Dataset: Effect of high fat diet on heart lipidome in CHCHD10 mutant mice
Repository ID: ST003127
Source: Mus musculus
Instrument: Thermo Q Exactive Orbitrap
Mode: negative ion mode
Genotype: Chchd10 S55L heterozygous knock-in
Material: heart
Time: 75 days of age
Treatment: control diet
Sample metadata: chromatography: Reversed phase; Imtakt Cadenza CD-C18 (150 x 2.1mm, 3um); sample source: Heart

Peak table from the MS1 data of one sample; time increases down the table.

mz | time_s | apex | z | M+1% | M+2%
876.6414 | 1221 | 4.3e4 | - | - | -
826.6424 | 1222 | 4.3e5 | 1 | 48 | 15
1550.1465 | 1222 | 9.2e4 | 1 | 51 | -
1235.7450 | 1222 | 7.3e4 | - | - | -
1548.1315 | 1222 | 7.0e4 | 1 | 60 | -
965.5098 | 1222 | 6.5e4 | 1 | 71 | -
716.5572 | 1222 | 5.4e4 | - | - | -
898.6542 | 1222 | 5.3e4 | - | - | -
841.5719 | 1223 | 2.3e5 | - | - | -
783.6337 | 1223 | 2.3e5 | 1 | 43 | -
894.6624 | 1223 | 1.8e5 | 1 | 51 | -
938.5506 | 1223 | 1.6e5 | 1 | 53 | -
1582.1548 | 1223 | 1.5e5 | 1 | 78 | -
1577.2375 | 1223 | 1.4e5 | 1 | 118 | 63
1558.1606 | 1223 | 1.4e5 | 1 | 104 | 44
1277.8485 | 1223 | 1.2e5 | 1 | 68 | 36
860.6000 | 1223 | 1.1e5 | 1 | 57 | -
1572.1328 | 1223 | 8.6e4 | - | - | -
861.5455 | 1223 | 7.8e4 | - | - | -
976.5227 | 1223 | 7.1e4 | - | - | -
960.6696 | 1223 | 6.7e4 | 1 | 63 | -
1574.1455 | 1223 | 6.2e4 | - | - | -
1569.2307 | 1223 | 6.2e4 | 1 | 118 | -
1590.1839 | 1223 | 5.7e4 | - | - | -
965.6602 | 1223 | 5.4e4 | - | - | -
1546.1191 | 1223 | 4.9e4 | 1 | 76 | -
767.5789 | 1223 | 4.7e4 | - | - | -
995.6083 | 1223 | 4.3e4 | - | - | -
930.5273 | 1223 | 4.2e4 | - | - | -
914.5519 | 1225 | 2.9e5 | 1 | 51 | -
887.5556 | 1225 | 2.4e5 | 1 | 53 | -
862.5357 | 1225 | 1.2e5 | - | - | -
908.5320 | 1225 | 8.6e4 | 1 | 58 | -
1566.1832 | 1225 | 8.0e4 | 1 | 87 | 49
904.5243 | 1225 | 4.6e4 | - | - | -
1580.1410 | 1225 | 4.2e4 | - | - | -
809.5976 | 1226 | 1.3e5 | - | - | -
740.5612 | 1226 | 1.2e5 | 1 | 61 | -
931.5414 | 1226 | 9.2e4 | 1 | 76 | -
982.5395 | 1226 | 8.4e4 | - | - | -
1047.6234 | 1226 | 4.3e4 | - | - | -
863.5544 | 1227 | 4.3e5 | 1 | 47 | -
872.6401 | 1227 | 4.2e5 | 1 | 44 | 15
868.6450 | 1227 | 3.7e5 | 1 | 54 | -
979.6358 | 1227 | 1.7e5 | 1 | 54 | 23
934.6559 | 1227 | 1.2e5 | 1 | 56 | -
955.5415 | 1227 | 5.8e4 | - | - | -
973.6180 | 1227 | 4.9e4 | - | - | -
970.6066 | 1227 | 4.7e4 | - | - | -
751.6215 | 1228 | 7.2e4 | 1 | 59 | -
969.5866 | 1228 | 7.0e4 | - | - | -
985.5694 | 1228 | 5.8e4 | - | - | -
678.5297 | 1229 | 4.2e5 | 1 | 45 | 10
818.6285 | 1229 | 3.8e5 | 1 | 71 | 19
564.5344 | 1229 | 2.3e5 | 1 | 40 | -
689.4025 | 1229 | 6.1e4 | - | - | -
709.4590 | 1229 | 6.1e4 | 1 | 45 | -
1236.7516 | 1231 | 5.7e4 | - | - | -
827.5177 | 1231 | 4.5e4 | - | - | -
724.5201 | 1232 | 1.5e5 | 1 | 57 | -
888.5758 | 1232 | 1.3e5 | - | - | -
774.5824 | 1232 | 8.0e4 | 1 | 36 | -
1239.7803 | 1232 | 5.8e4 | - | - | -
894.6230 | 1232 | 5.4e4 | - | - | -
691.3996 | 1232 | 5.2e4 | - | - | -
1016.7269 | 1233 | 5.2e5 | 1 | 64 | 25
595.5429 | 1233 | 2.2e5 | 1 | 38 | -
917.5840 | 1233 | 1.2e5 | - | - | -
1033.7162 | 1233 | 8.8e4 | 1 | 57 | -
1006.6988 | 1233 | 6.0e4 | - | - | -
613.5345 | 1233 | 5.6e4 | - | - | -
393.1719 | 1233 | 4.3e4 | - | - | -
970.7187 | 1233 | 4.2e4 | - | - | -
585.5137 | 1233 | 4.2e4 | - | - | -
679.5640 | 1234 | 1.8e5 | 1 | 44 | -
889.5744 | 1234 | 1.3e5 | 1 | 72 | -
862.5570 | 1234 | 7.8e4 | - | - | -
870.6511 | 1234 | 7.8e4 | 1 | 64 | -
712.5665 | 1234 | 7.6e4 | 1 | 32 | -
1084.7145 | 1234 | 7.4e4 | 1 | 65 | -
933.5620 | 1234 | 6.9e4 | 1 | 57 | -
652.5459 | 1234 | 6.7e4 | - | - | -
984.5555 | 1234 | 5.2e4 | - | - | -
919.6277 | 1234 | 4.4e4 | - | - | -
848.5798 | 1235 | 4.0e5 | - | - | -
865.5734 | 1235 | 2.4e5 | - | - | -
662.5736 | 1235 | 2.0e5 | 1 | 41 | -
916.5672 | 1235 | 1.3e5 | - | - | -
762.6039 | 1235 | 8.5e4 | - | - | -
380.2716 | 1235 | 5.4e4 | - | - | -
872.5798 | 1236 | 2.3e5 | 1 | 51 | 20
864.5756 | 1236 | 2.2e5 | - | - | -
732.5549 | 1236 | 1.6e5 | 1 | 51 | -
590.5508 | 1236 | 1.5e5 | - | - | -
826.5603 | 1236 | 1.4e5 | 1 | 53 | -
881.5644 | 1236 | 7.4e4 | - | - | -
843.5476 | 1236 | 7.3e4 | - | - | -
1007.7002 | 1236 | 7.0e4 | - | - | -
940.5673 | 1236 | 7.0e4 | - | - | -
867.5883 | 1236 | 6.4e4 | - | - | -
